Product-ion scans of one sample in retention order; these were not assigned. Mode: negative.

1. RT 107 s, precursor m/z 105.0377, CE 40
top (70-100%) | 105.0377
high (30-70%) | 73.0116
low (0-10%) | 69.8119 / 80.2199

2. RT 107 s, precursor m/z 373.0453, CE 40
top (70-100%) | 357.0145
high (30-70%) | 208.9764 / 225.0074
mid (10-30%) | 91.0222 / 358.9948 / 373.0477
low (0-10%) | 74.9908 / 78.9592 / 89.0429 / 150.9892 / 151.0053 / 152.9961 / 191.1090 / 223.0295 / 225.0279 / 266.9658 / 282.9971 / 340.9861 / 356.9632

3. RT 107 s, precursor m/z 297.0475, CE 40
top (70-100%) | 297.0475
high (30-70%) | 149.0096
mid (10-30%) | 183.0122 / 264.9848
low (0-10%) | 59.0136 / 62.9645 / 74.9905 / 78.9587 / 79.9575 / 80.9650 / 115.0396 / 184.0195 / 223.0285 / 235.2068 / 251.2381 / 279.1956 / 279.2285 / 281.0146 / 282.9957

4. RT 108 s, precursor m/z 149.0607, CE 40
top (70-100%) | 74.9907
mid (10-30%) | 93.0012 / 149.0607

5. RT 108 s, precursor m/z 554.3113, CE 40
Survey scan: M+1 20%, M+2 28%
top (70-100%) | 78.9589 / 152.9960 / 253.2172
high (30-70%) | 125.0009 / 407.2222
mid (10-30%) | 165.8079 / 205.7827 / 255.2322 / 279.2359 / 433.2428 / 436.9828

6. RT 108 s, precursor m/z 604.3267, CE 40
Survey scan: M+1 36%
top (70-100%) | 78.9589 / 152.9957 / 457.2340
high (30-70%) | 226.7859 / 303.2335 / 304.2667 / 483.2488
mid (10-30%) | 66.0168 / 124.9997 / 304.2338 / 362.2084 / 367.7287 / 374.6823 / 407.6531 / 440.6918

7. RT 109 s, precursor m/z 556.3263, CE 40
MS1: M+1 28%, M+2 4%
top (70-100%) | 78.9591 / 255.2333
high (30-70%) | 152.9961 / 409.2360
mid (10-30%) | 125.0009 / 180.0201 / 304.2340 / 304.2686 / 435.2551
low (0-10%) | 64.9240 / 70.8878 / 105.0945 / 106.9993 / 203.1918

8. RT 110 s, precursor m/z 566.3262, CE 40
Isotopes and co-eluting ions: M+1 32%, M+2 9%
top (70-100%) | 78.9591 / 327.2331 / 341.2489
high (30-70%) | 566.3270
mid (10-30%) | 59.0137 / 152.9959 / 224.0695 / 238.0849 / 242.0805 / 283.2421 / 297.2588
low (0-10%) | 121.1022 / 168.0437 / 182.0588 / 226.7843 / 229.1971 / 256.0967 / 281.2494 / 297.2247 / 304.2486

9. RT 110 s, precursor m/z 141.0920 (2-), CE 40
top (70-100%) | 141.0915 / 181.1236
high (30-70%) | 95.1256 / 98.9558 / 101.4256 / 124.3264 / 134.3023 / 195.1391 / 204.1972 / 227.2625 / 227.2833 / 265.0914

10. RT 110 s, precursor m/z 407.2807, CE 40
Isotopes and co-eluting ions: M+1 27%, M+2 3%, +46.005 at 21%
top (70-100%) | 152.9958
high (30-70%) | 78.9591
mid (10-30%) | 153.9993
low (0-10%) | 96.9695 / 171.0070 / 226.1904 / 227.2832 / 304.2670

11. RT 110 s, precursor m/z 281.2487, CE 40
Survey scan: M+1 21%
top (70-100%) | 281.2488
low (0-10%) | 70.3157 / 170.2012 / 224.7537 / 226.4308

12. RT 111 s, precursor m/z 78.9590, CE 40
top (70-100%) | 78.9591
low (0-10%) | 50.2968 / 53.6661 / 64.4884

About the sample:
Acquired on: Thermo Q Exactive HF-X Orbitrap
Sample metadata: method: negative ion data-dependent MS/MS; run type: pooled QC; chromatography: HILIC; SeQuant ZIC- pHILIC (150 x 2.1mm,5um); material: Blood (serum)
Title: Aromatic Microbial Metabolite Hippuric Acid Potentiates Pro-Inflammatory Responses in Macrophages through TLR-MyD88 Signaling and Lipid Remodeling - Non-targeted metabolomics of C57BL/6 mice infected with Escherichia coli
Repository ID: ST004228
